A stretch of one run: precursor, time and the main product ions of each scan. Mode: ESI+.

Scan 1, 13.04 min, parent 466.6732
```text
'466.673': 10000
'227.037': 956
'464.499': 674
'246.244': 613
'159.023': 601
'368.364': 576
'211.084': 564
'251.217': 564
'105.030': 551
'277.318': 551
'165.150': 539
'251.188': 539
'261.018': 539
'177.182': 527
'239.220': 527
'386.338': 527
'464.427': 527
'164.131': 515
```

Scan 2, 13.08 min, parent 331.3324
```text
'331.331': 10000
'329.302': 3643
'329.273': 3286
'168.151': 3215
'177.158': 3071
'137.109': 2856
'261.075': 2644
'187.186': 2571
'205.197': 2571
'275.252': 2571
'201.194': 2428
'173.086': 2357
'157.071': 2142
'204.169': 1714
'127.166': 1571
'276.251': 1571
'242.234': 714
'146.923': 357
```

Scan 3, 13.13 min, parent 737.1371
```text
'227.037': 10000
'499.075': 5181
'233.188': 4050
'363.068': 3743
'567.108': 3743
'522.800': 3281
'734.748': 3076
'258.243': 3025
'295.050': 2922
'509.789': 2717
'733.741': 2512
'447.054': 2461
'704.128': 2410
'148.168': 2358
'235.229': 2358
'363.710': 2358
'379.038': 2358
'546.260': 2358
```

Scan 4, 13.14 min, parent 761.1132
```text
'227.035': 10000
'353.029': 7588
'363.064': 6973
'421.039': 4062
'159.021': 3945
'567.130': 2529
'97.115': 2261
'296.266': 2261
'355.024': 2261
'431.071': 2184
'746.753': 2031
'566.571': 1954
'523.798': 1915
'278.293': 1840
'133.115': 1763
'694.687': 1763
'241.046': 1724
'413.008': 1724
```

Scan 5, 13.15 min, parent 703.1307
```text
'227.035': 10000
'363.063': 3132
'159.021': 1031
'431.070': 1031
'295.048': 846
'364.065': 526
```

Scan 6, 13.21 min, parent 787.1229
```text
'243.016': 10000
'227.037': 9609
'447.057': 5859
'277.233': 5781
'523.787': 5234
'363.092': 5078
'379.045': 4922
'277.283': 4531
'278.303': 4219
'431.070': 3750
'535.046': 3750
'363.055': 3594
'421.399': 3438
'238.282': 3359
'279.230': 3359
'339.073': 3359
'295.041': 3281
'625.040': 3203
```

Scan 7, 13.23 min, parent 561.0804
```text
'289.026': 10000
'227.032': 2317
'559.541': 2164
'357.033': 2073
'191.847': 1981
'221.017': 1981
'157.161': 1860
'474.413': 1647
'159.203': 1525
'329.195': 1494
'448.209': 1494
'172.170': 1464
'345.000': 1464
'425.067': 1464
'159.019': 1433
'389.365': 1433
'325.281': 1372
'493.097': 1372
```

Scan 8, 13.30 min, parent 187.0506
```text
'119.013': 10000
'117.014': 7524
'118.006': 6328
'98.997': 4587
'100.972': 4587
'129.014': 4587
'107.016': 4128
'96.976': 4036
'133.127': 3945
'101.016': 3669
'120.126': 3579
'150.969': 3486
'159.151': 3486
'132.998': 3394
'158.143': 3210
'180.988': 3210
'151.009': 3120
'168.983': 3120
```

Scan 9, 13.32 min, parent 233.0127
```text
'140.970': 10000
'158.986': 5659
'192.995': 5195
'174.006': 4109
'171.096': 3567
'103.107': 3489
'168.984': 3489
'155.024': 3333
'180.969': 3333
'143.912': 3257
'174.969': 3257
'176.996': 3101
'143.004': 2947
'139.936': 2637
'113.033': 2559
'146.985': 2480
'174.027': 2480
'189.135': 2480
```

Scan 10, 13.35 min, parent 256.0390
```text
'214.000': 10000
'170.987': 8081
'214.143': 6162
'165.127': 5049
'158.982': 4949
'186.990': 4749
'144.991': 4646
'137.113': 4546
'200.010': 4343
'150.029': 4243
'196.987': 4141
'205.097': 4141
'215.000': 4141
'179.959': 4041
'185.998': 4041
'198.069': 4041
'251.027': 4041
'173.004': 3838
```

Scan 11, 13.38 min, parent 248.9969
```text
'135.101': 10000
'216.992': 5293
'123.134': 4622
'232.996': 4453
'162.992': 4285
'209.015': 4202
'184.062': 4119
'224.000': 4033
'229.030': 3865
'243.966': 3865
'167.975': 3782
'176.964': 3696
'188.101': 3613
'201.151': 3613
'133.982': 3530
'154.141': 3530
'160.984': 3530
'218.014': 3530
```

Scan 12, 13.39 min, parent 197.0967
```text
'120.999': 10000
'128.066': 5288
'111.050': 5190
'105.110': 4807
'134.961': 4712
'139.031': 4614
'129.007': 4519
'113.986': 4424
'118.979': 4038
'138.960': 4038
'178.991': 4038
'141.009': 3943
'157.033': 3943
'135.987': 3845
'193.112': 3845
'131.981': 3750
'153.012': 3750
'101.989': 3655
```

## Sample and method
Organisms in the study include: Acropora, Porites
MS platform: maXis
Material: coral or algae tissue disc
Method: maXis qTOF positive mode
Transect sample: A
Extract: 70% methanol
Setting: Vostok island
Study: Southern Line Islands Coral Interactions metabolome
